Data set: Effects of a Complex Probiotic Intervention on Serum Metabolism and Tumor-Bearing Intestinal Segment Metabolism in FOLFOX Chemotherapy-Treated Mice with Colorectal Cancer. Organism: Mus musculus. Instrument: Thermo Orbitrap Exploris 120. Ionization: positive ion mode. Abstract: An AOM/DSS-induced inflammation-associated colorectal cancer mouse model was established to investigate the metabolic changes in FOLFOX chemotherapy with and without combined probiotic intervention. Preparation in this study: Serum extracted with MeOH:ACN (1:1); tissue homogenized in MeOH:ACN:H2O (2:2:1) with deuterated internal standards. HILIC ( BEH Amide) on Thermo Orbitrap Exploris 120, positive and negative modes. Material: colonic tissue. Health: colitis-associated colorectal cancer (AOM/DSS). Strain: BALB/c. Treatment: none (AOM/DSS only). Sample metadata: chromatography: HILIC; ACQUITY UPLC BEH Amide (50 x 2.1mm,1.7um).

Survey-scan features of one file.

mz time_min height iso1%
278.063 4.43 2.6e5 -
205.118 4.43 2.4e5 -
225.016 4.43 2.3e5 -
298.993 4.43 2.0e5 -
223.075 4.43 1.8e5 -
219.134 4.43 1.3e5 -
170.058 4.43 1.2e5 -
127.039 4.43 1.1e5 -
312.981 4.46 1.0e5 -
122.081 4.47 1.3e6 -
235.071 4.47 5.8e5 13
266.160 4.47 3.0e5 -
399.145 4.47 2.6e5 20
314.669 4.47 1.9e5 -
244.165 4.48 2.9e5 -
144.102 4.48 1.8e5 -
338.076 4.51 2.8e5 -
402.056 4.51 2.1e5 -
389.132 4.51 1.7e5 -
310.993 4.51 1.0e5 -
185.990 4.52 3.6e5 -
201.964 4.52 2.6e5 -
179.982 4.52 2.1e5 -
327.009 4.52 1.3e5 -
424.038 4.52 1.3e5 -
283.957 4.52 1.1e5 -
164.008 4.53 9.8e5 -
283.045 4.53 5.3e5 -
305.027 4.53 4.1e5 -
283.967 4.53 2.3e5 -
220.003 4.53 2.1e5 -
208.118 4.53 1.4e5 -
305.949 4.53 1.3e5 -
159.113 4.53 1.1e5 -
605.310 4.54 1.9e5 74
321.952 4.54 1.3e5 -
290.100 4.55 1.8e6 10
350.067 4.55 1.7e6 12
556.138 4.55 7.4e5 20
464.081 4.55 4.5e5 18
174.112 4.55 1.1e5 -
671.075 4.55 1.1e5 -
387.089 4.55 1.1e5 -
635.142 4.56 9.7e5 26
669.079 4.56 2.4e5 -
368.077 4.56 2.1e5 -
307.083 4.56 2.1e5 -
754.179 4.56 2.1e5 -
150.058 4.56 1.5e5 -
392.114 4.56 1.4e5 -
191.168 4.56 1.0e5 -
651.115 4.58 2.4e5 28
463.588 4.59 1.7e5 -
299.970 4.59 1.0e5 -
184.090 4.60 4.4e5 -
234.087 4.60 2.2e5 -
210.133 4.60 1.7e5 -
508.003 4.61 1.4e5 -
286.087 4.62 1.6e6 8
125.000 4.62 3.6e5 -
347.074 4.62 3.0e5 -
341.989 4.62 2.6e5 -
394.087 4.62 2.6e5 -
1045.531 4.62 2.3e5 -
304.098 4.62 2.3e5 -
325.092 4.62 2.2e5 -
142.035 4.62 1.9e5 -
243.151 4.62 1.8e5 -
337.143 4.62 1.7e5 -
1010.011 4.62 1.2e5 -
304.022 4.62 1.1e5 -
191.154 4.62 1.1e5 -
433.581 4.62 1.0e5 -
340.028 4.63 1.6e6 12
185.071 4.63 1.1e6 -
222.029 4.63 1.0e6 -
326.014 4.63 5.8e5 -
342.016 4.63 4.7e5 -
352.064 4.63 2.6e5 -
487.099 4.63 2.2e5 -
98.985 4.63 2.1e5 -
499.974 4.63 2.0e5 -
521.969 4.63 1.6e5 -
389.121 4.63 1.6e5 -
382.075 4.63 1.6e5 -
177.957 4.63 1.3e5 -
300.984 4.63 1.3e5 -
515.951 4.63 1.0e5 -
796.223 4.63 1.0e5 -
304.032 4.64 3.7e5 -
334.054 4.64 2.1e5 -
750.379 4.64 1.6e5 -
423.991 4.64 1.2e5 -
864.444 4.64 9.9e4 -
363.999 4.65 3.3e5 -
305.186 4.65 3.1e5 -
366.053 4.65 1.8e5 -
262.065 4.65 1.6e5 -
418.005 4.65 1.3e5 -
284.032 4.65 1.2e5 -
421.983 4.65 1.1e5 -
180.102 4.65 1.0e5 -
582.806 4.66 2.3e5 -
443.965 4.66 2.1e5 -
216.134 4.66 1.6e5 -
226.210 4.66 1.3e5 -
379.973 4.66 1.1e5 -
156.113 4.66 1.1e5 -
345.078 4.68 3.0e5 -
357.934 4.68 2.5e5 -
750.046 4.68 2.1e5 -
263.175 4.68 1.2e5 -
384.967 4.68 1.1e5 -
556.821 4.68 1.0e5 -
639.320 4.68 9.8e4 -
341.003 4.69 3.0e5 -
354.867 4.69 1.3e5 -
184.120 4.69 1.0e5 -
204.153 4.70 2.8e5 -
375.224 4.70 2.5e5 -
414.884 4.70 1.9e5 -
379.916 4.70 1.3e5 -
442.747 4.71 4.2e5 58
203.007 4.71 3.3e5 -
218.984 4.71 2.3e5 -
437.261 4.71 1.3e5 -
332.885 4.71 1.2e5 -
204.098 4.72 9.5e5 8
226.180 4.72 3.8e5 -
380.858 4.72 2.3e5 -
275.934 4.72 2.2e5 -
396.832 4.72 1.5e5 -
323.698 4.72 1.5e5 -
749.711 4.72 1.5e5 -
309.166 4.72 1.1e5 -
281.939 4.72 1.0e5 -
278.881 4.73 3.0e5 -
259.957 4.73 2.0e5 -
293.098 4.74 1.8e6 -
484.277 4.74 5.6e5 26
262.907 4.74 3.5e5 -
222.001 4.74 2.3e5 -
316.690 4.74 1.4e5 -
315.080 4.77 5.7e5 12
465.968 4.77 1.6e5 -
443.986 4.78 2.5e5 16
294.101 4.78 2.1e5 -
175.108 4.78 1.0e5 -
346.009 4.79 9.9e5 12
328.695 4.81 2.3e5 37
367.991 4.81 1.4e5 -
197.101 4.81 1.2e5 -
106.086 4.83 3.0e5 -
139.050 4.83 2.1e5 -
158.092 4.84 4.1e5 -
166.086 4.84 2.4e5 -
152.070 4.85 4.6e5 -
176.116 4.85 2.5e5 -
116.070 4.86 1.3e6 6
301.152 4.86 2.2e5 -
115.086 4.86 1.6e5 -
364.203 4.87 1.0e5 -
147.113 4.89 1.9e6 6
133.097 4.89 5.1e5 -
130.086 4.89 4.4e5 -
99.055 4.89 1.8e5 -
325.160 4.89 1.4e5 -
176.103 4.90 9.9e4 -
260.197 4.91 1.3e6 12
175.127 4.91 1.4e5 -
240.111 4.94 4.8e5 -
86.060 4.95 1.0e5 -
161.128 4.96 8.5e5 7
144.102 4.96 1.1e5 -
279.159 5.00 1.3e5 -
175.143 5.03 4.8e5 10
84.081 5.03 1.9e5 -
177.087 5.03 1.9e5 -
244.190 5.03 1.9e5 -
175.111 5.03 1.5e5 -
230.175 5.03 1.1e5 -
357.250 5.04 9.5e5 18
110.071 5.04 2.3e5 -
151.096 5.04 1.1e5 -
200.023 5.04 1.1e5 -
323.206 5.04 1.0e5 -
149.023 5.06 1.9e5 -
162.076 5.06 1.2e5 -
208.156 5.07 3.0e5 -
243.158 5.07 1.0e5 -
151.061 5.08 3.6e5 -
146.081 5.08 1.6e5 -
188.176 5.09 1.7e6 10
316.198 5.09 1.3e5 -
369.250 5.11 7.7e5 18
212.164 5.11 1.7e5 -
185.128 5.11 1.1e5 -
104.070 5.14 4.9e5 -
74.060 5.14 3.8e5 -
126.055 5.14 2.6e5 -
131.081 5.14 1.5e5 -
112.062 5.14 1.2e5 -
109.076 5.14 1.1e5 -
151.625 5.16 7.1e5 17
276.196 5.16 5.0e5 16
228.196 5.16 4.7e5 15
288.253 5.16 2.8e5 -
300.892 5.16 2.6e5 -
123.055 5.16 1.8e5 -
92.070 5.16 1.5e5 -
243.207 5.16 1.2e5 -
97.076 5.17 1.1e6 6
165.102 5.17 2.4e5 -
316.866 5.17 2.0e5 -
290.269 5.17 1.6e5 -
214.180 5.17 1.1e5 -
616.177 5.18 4.0e5 40
179.118 5.18 3.9e5 11
193.133 5.18 1.3e5 -
202.180 5.18 1.3e5 -
160.144 5.18 1.1e5 -
250.178 5.18 1.0e5 -
207.149 5.18 1.0e5 -
142.948 5.19 6.6e5 -
158.922 5.19 3.7e5 -
123.091 5.19 1.1e5 -
164.930 5.21 3.0e5 -
236.899 5.21 2.1e5 -
219.174 5.21 2.0e5 -
174.896 5.21 1.1e5 -
97.076 5.22 1.2e6 -
220.925 5.22 3.9e5 -
180.904 5.23 2.7e5 -
151.123 5.23 1.8e5 -
191.154 5.23 1.7e5 -
230.248 5.23 1.0e5 -
196.878 5.23 9.9e4 -
144.982 5.24 1.0e6 5
137.107 5.24 2.7e5 10
120.081 5.26 4.0e5 9
111.092 5.26 3.3e5 -
177.138 5.26 2.3e5 -
165.138 5.26 2.2e5 12
246.922 5.26 1.2e5 -
106.065 5.27 1.3e5 -
163.123 5.27 1.0e5 -
72.081 5.28 1.2e6 5
146.165 5.30 3.8e5 -
89.107 5.32 7.0e5 5
276.207 5.32 9.8e4 -
205.170 5.37 1.1e5 -
128.953 5.39 1.1e5 -
144.927 5.40 1.5e5 -
130.159 5.43 9.1e5 8
322.910 5.44 1.7e5 19
160.901 5.44 1.3e5 -
260.212 5.45 1.9e5 18
183.149 5.45 1.2e5 -
338.884 5.49 1.8e5 -
246.196 5.52 1.5e5 20
74.096 5.63 1.6e6 -
